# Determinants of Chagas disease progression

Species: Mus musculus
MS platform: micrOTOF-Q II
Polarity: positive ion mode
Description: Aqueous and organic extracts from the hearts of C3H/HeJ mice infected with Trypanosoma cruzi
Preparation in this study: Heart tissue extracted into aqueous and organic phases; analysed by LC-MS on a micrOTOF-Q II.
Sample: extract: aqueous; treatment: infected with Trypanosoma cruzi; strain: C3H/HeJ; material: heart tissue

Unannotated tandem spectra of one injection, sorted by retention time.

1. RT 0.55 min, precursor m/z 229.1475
#mass/charge	INTENSITY [%]
96.082	7
97.078	3
114.055	17
124.076	5
142.087	100
143.089	8

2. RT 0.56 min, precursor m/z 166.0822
#mass/charge	INTENSITY [%]
91.054	8
93.070	9
103.055	77
104.057	3
120.083	100
121.086	10

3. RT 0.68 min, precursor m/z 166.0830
#mass/charge	INTENSITY [%]
91.055	9
93.071	11
103.055	60
104.058	17
107.048	4
119.070	5
120.081	100
121.083	6

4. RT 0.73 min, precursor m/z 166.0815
#mass/charge	INTENSITY [%]
93.070	12
102.048	10
103.055	71
104.056	12
120.083	100
121.084	9

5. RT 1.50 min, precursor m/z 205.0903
#mass/charge	INTENSITY [%]
91.057	5
115.053	13
116.064	6
117.063	8
118.067	100
119.069	12
130.066	11
132.083	20
133.087	5
136.946	2
142.067	16
143.074	39
144.082	39
145.082	4
146.063	45
147.060	5
155.060	5
159.094	7
160.079	9
170.061	20
188.073	12
189.079	2

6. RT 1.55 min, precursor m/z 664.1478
#mass/charge	INTENSITY [%]
130.049	7
131.048	7
142.089	10
177.032	13
184.095	7
185.024	5
204.047	6
209.020	5
213.119	6
231.042	7
259.114	19
260.112	8
261.125	14
289.079	7
293.096	50
295.101	5
306.067	6
325.092	5
335.089	17
361.091	5
391.116	5
436.139	5
437.151	87
438.151	27
439.147	14
464.132	5
491.146	8
493.150	5
504.166	4
548.182	9
549.172	7
550.189	5
566.191	100
567.198	16
568.195	10
589.134	4

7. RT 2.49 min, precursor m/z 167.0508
#mass/charge	INTENSITY [%]
115.004	12
133.014	55
134.017	4
135.009	4
149.046	5
151.024	100
152.025	9
153.025	3
167.054	7

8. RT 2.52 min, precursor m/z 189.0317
#mass/charge	INTENSITY [%]
115.007	3
120.977	6
133.015	51
134.011	7
149.045	11
151.026	69
152.024	3
153.019	7
167.053	8
169.036	100
170.037	11

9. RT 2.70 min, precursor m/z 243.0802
#mass/charge	INTENSITY [%]
103.060	4
118.064	5
128.047	3
130.064	5
145.078	26
146.082	3
157.064	9
170.075	23
172.089	100
173.088	6
182.076	2
198.069	70
199.069	5
200.083	8
216.077	51
217.081	8
225.076	3

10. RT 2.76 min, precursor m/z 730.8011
#mass/charge	INTENSITY [%]
110.073	67
116.070	14
120.081	86
129.103	100
136.076	44
158.096	20
161.096	16
171.075	17
199.097	14
201.119	27
217.082	14
227.103	16
228.133	18
229.117	29
231.112	23
240.133	22
259.173	15
282.119	23
287.155	25
300.123	28
311.131	14
400.240	14
484.201	14
494.264	14
508.221	16
512.172	14
555.262	15
581.309	18
634.356	14
648.026	17
656.347	19
686.364	20
687.358	17
693.718	22
694.025	14
724.748	18

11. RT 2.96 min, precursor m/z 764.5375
#mass/charge	INTENSITY [%]
104.053	19
110.070	21
120.083	37
129.102	100
136.076	16
137.078	9
142.094	9
153.100	8
159.092	12
171.111	8
185.126	15
186.124	9
187.141	11
194.131	10
197.139	9
200.139	9
211.104	13
222.115	8
225.099	11
226.117	8
230.111	9
240.135	9
241.124	8
251.146	14
260.111	9
261.161	10
263.148	8
300.120	8
311.161	9
326.165	13
354.208	8
362.137	12
373.183	10
382.170	11
580.815	8
707.347	10

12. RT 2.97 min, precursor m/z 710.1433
#mass/charge	INTENSITY [%]
101.074	9
102.058	14
104.054	8
110.072	29
111.090	6
112.042	7
120.082	62
129.104	100
130.062	9
136.077	34
155.084	9
159.093	13
187.147	13
198.124	8
199.077	7
200.140	6
205.101	6
209.099	11
215.135	8
217.085	8
226.119	13
233.168	6
237.125	9
239.145	6
240.127	12
251.147	7
253.164	7
258.139	6
260.109	14
268.164	8
300.125	8
364.212	6
372.173	6
373.191	6
388.163	12
608.371	6
